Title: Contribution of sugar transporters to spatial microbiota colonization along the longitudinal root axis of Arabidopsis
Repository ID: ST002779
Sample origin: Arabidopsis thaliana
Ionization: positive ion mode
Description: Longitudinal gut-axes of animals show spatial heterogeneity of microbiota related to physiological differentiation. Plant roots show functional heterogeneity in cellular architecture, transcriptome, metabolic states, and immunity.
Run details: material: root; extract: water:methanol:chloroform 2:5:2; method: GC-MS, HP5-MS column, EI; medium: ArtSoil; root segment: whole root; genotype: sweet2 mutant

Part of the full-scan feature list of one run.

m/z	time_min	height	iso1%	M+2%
326.9	17.29	5.4e3	35	24
503.1	17.29	5.1e3	47	-
296.1	17.29	4.5e3	-	-
205.0	17.29	4.3e3	-	-
145.0	17.29	2.8e3	-	-
399.0	17.29	2.8e3	33	-
339.0	17.29	2.7e3	34	-
297.1	17.29	2.7e3	21	-
267.9	17.29	2.4e3	-	-
325.9	17.29	2.1e3	-	-
460.9	17.29	2.1e3	-	-
325.0	17.29	4.5e3	-	-
144.1	17.31	5.0e3	-	-
116.1	17.31	3.5e3	-	-
156.1	17.31	3.1e3	-	-
174.1	17.31	3.8e3	-	-
284.2	17.33	7.3e3	21	6
70.0	17.33	4.2e3	-	-
152.1	17.33	3.1e3	-	-
331.1	17.38	2.4e3	-	-
117.0	17.39	1.0e4	16	-
368.1	17.39	3.1e3	-	-
116.0	17.39	5.3e3	-	-
161.0	17.39	2.7e3	-	-
101.0	17.39	2.3e3	-	-
393.1	17.55	2.8e3	33	19
98.0	17.57	4.6e3	-	-
85.0	17.57	3.3e3	-	-
165.0	17.61	2.1e3	-	-
205.1	17.62	4.7e3	-	-
342.1	17.62	2.9e3	32	18
290.1	17.62	1.3e4	28	-
156.0	17.62	2.1e3	-	-
319.1	17.63	5.0e3	-	-
221.1	17.69	6.8e3	-	-
204.0	17.69	4.8e3	-	-
295.1	17.69	2.9e3	34	20
245.1	17.72	2.8e3	-	-
355.2	17.79	2.8e3	-	-
204.1	17.80	7.8e3	-	-
218.1	17.82	6.3e3	-	-
84.0	17.82	2.2e3	-	-
217.1	17.82	2.0e4	-	-
459.2	17.82	3.5e3	33	-
89.0	17.82	3.5e3	-	-
116.0	17.82	2.5e3	-	-
219.1	17.83	2.6e3	-	-
129.0	17.83	7.8e3	-	-
357.1	17.83	6.3e3	32	24
314.1	17.83	3.7e3	-	-
101.0	17.83	3.4e3	-	-
189.0	17.83	2.1e3	-	-
387.2	17.83	1.5e4	38	25
247.1	17.83	6.8e3	23	15
160.0	17.83	4.5e3	-	-
157.0	17.83	4.4e3	-	-
331.1	17.83	2.6e3	-	-
210.9	17.83	2.3e3	-	-
161.0	17.84	2.5e3	-	-
203.1	17.84	2.4e3	-	-
218.1	17.91	7.9e3	-	-
101.0	17.91	7.5e3	-	-
89.0	17.91	5.4e3	-	-
228.1	17.91	3.3e3	-	-
82.0	17.91	2.9e3	-	-
100.0	17.91	2.2e3	-	-
227.0	17.91	2.2e3	-	-
129.0	17.91	1.9e4	-	-
131.0	17.91	1.8e4	16	-
133.0	17.91	1.4e4	-	-
157.0	17.91	1.3e4	-	-
204.1	17.91	1.0e4	-	-
161.0	17.91	1.0e4	20	26
103.0	17.91	9.7e3	-	-
331.1	17.91	7.7e3	-	-
116.0	17.91	6.7e3	-	-
117.0	17.91	6.5e3	-	-
130.0	17.91	5.7e3	-	-
211.0	17.91	5.7e3	-	-
205.1	17.91	5.1e3	-	-
230.1	17.91	5.0e3	-	-
231.1	17.91	4.6e3	-	-
105.0	17.91	4.4e3	-	-
193.0	17.91	4.4e3	-	-
219.1	17.91	3.5e3	-	-
407.2	17.91	3.4e3	35	20
135.0	17.91	3.1e3	-	-
376.2	17.91	3.1e3	41	19
158.0	17.91	2.9e3	-	-
115.0	17.91	2.8e3	-	-
305.1	17.91	2.7e3	-	-
85.0	17.91	2.7e3	-	-
341.0	17.91	2.6e3	-	-
243.0	17.91	2.5e3	-	-
274.1	17.91	2.4e3	-	-
229.0	17.91	2.4e3	-	-
244.0	17.91	2.4e3	-	-
102.0	17.91	2.3e3	-	-
285.0	17.91	2.3e3	-	-
142.0	17.91	2.2e3	-	-
234.0	17.91	2.1e3	-	-
357.1	17.92	2.0e4	29	15
191.0	17.92	1.3e4	21	-
314.1	17.92	1.0e4	-	-
471.2	17.92	8.5e3	41	23
186.1	17.92	5.2e3	-	-
189.0	17.92	5.0e3	-	-
283.0	17.92	4.8e3	32	-
203.1	17.92	3.8e3	-	-
332.1	17.92	3.5e3	-	-
143.0	17.92	3.3e3	-	-
72.1	17.92	2.9e3	-	-
286.1	17.92	2.7e3	-	-
216.1	17.92	2.3e3	-	-
150.9	17.92	2.1e3	-	-
119.0	17.92	2.1e3	-	-
225.0	17.92	2.9e3	-	-
322.0	17.99	2.3e3	26	14
470.2	17.99	4.2e3	41	20
417.2	18.02	4.4e3	42	15
245.0	18.02	3.6e3	-	-
285.2	18.02	2.7e3	-	-
205.1	18.02	4.0e3	-	-
204.1	18.04	4.1e3	-	-
189.0	18.04	2.2e3	-	-
299.1	18.05	1.5e4	26	16
387.1	18.05	1.3e4	34	24
247.1	18.05	5.8e3	22	-
315.1	18.05	5.6e3	32	23
357.1	18.05	4.4e3	32	16
314.1	18.05	2.4e3	-	-
160.0	18.05	2.2e3	-	-
157.0	18.05	3.0e3	-	-
161.0	18.05	2.4e3	-	-
217.1	18.17	1.4e4	-	-
204.1	18.17	1.0e4	-	-
305.1	18.17	4.0e3	28	-
292.1	18.17	4.0e3	33	18
218.1	18.17	4.0e3	-	-
219.1	18.17	3.4e3	24	-
205.0	18.17	3.2e3	-	-
375.1	18.18	2.7e3	40	20
239.1	18.20	6.1e3	22	-
279.1	18.23	3.4e3	-	-
295.1	18.24	1.7e4	-	-
431.1	18.24	1.6e4	35	24
505.2	18.24	9.9e3	38	16
267.0	18.24	9.5e3	26	23
401.0	18.24	7.4e3	-	-
327.0	18.24	7.2e3	33	24
296.1	18.24	7.0e3	-	-
265.0	18.24	5.2e3	-	-
325.0	18.24	5.1e3	-	-
297.1	18.24	4.0e3	19	-
399.0	18.24	3.4e3	38	-
402.0	18.24	3.3e3	-	-
87.0	18.24	2.8e3	-	-
145.0	18.24	2.7e3	-	-
461.0	18.24	2.7e3	37	-
475.0	18.24	2.7e3	-	-
489.1	18.24	2.5e3	41	-
403.0	18.24	2.3e3	32	-
341.0	18.24	1.7e4	35	24
103.0	18.24	1.0e4	15	-
415.0	18.24	9.1e3	37	26
369.1	18.24	7.1e3	39	29
117.0	18.24	5.3e3	-	-
339.0	18.24	2.8e3	-	-
114.0	18.24	2.2e3	-	-
205.1	18.24	1.2e4	-	-
319.1	18.24	6.2e3	-	-
305.1	18.24	5.0e3	-	-
421.2	18.24	4.9e3	-	-
189.0	18.24	3.0e3	-	-
89.0	18.24	2.4e3	-	-
331.1	18.25	1.3e4	34	20
307.1	18.25	7.3e3	30	17
259.1	18.25	5.7e3	30	16
262.1	18.25	5.1e3	-	-
206.0	18.25	3.7e3	-	-
97.0	18.25	2.6e3	-	-
84.0	18.25	2.5e3	-	-
422.2	18.25	2.5e3	-	-
320.1	18.25	2.3e3	-	-
204.1	18.25	7.9e3	-	-
169.0	18.25	2.3e3	-	-
117.0	18.36	7.0e3	15	-
145.0	18.36	2.5e3	-	-
132.0	18.37	3.8e3	-	-
369.2	18.37	3.8e3	-	-
218.1	18.37	4.6e3	-	-
146.0	18.37	2.1e3	-	-
205.1	18.41	3.8e3	-	-
307.1	18.41	3.2e3	27	17
262.1	18.41	2.6e3	-	-
319.2	18.42	3.0e3	-	-
307.1	18.46	2.6e3	-	-
182.0	18.48	2.2e3	-	-
197.0	18.52	5.3e3	16	15
331.1	18.52	3.6e3	-	-
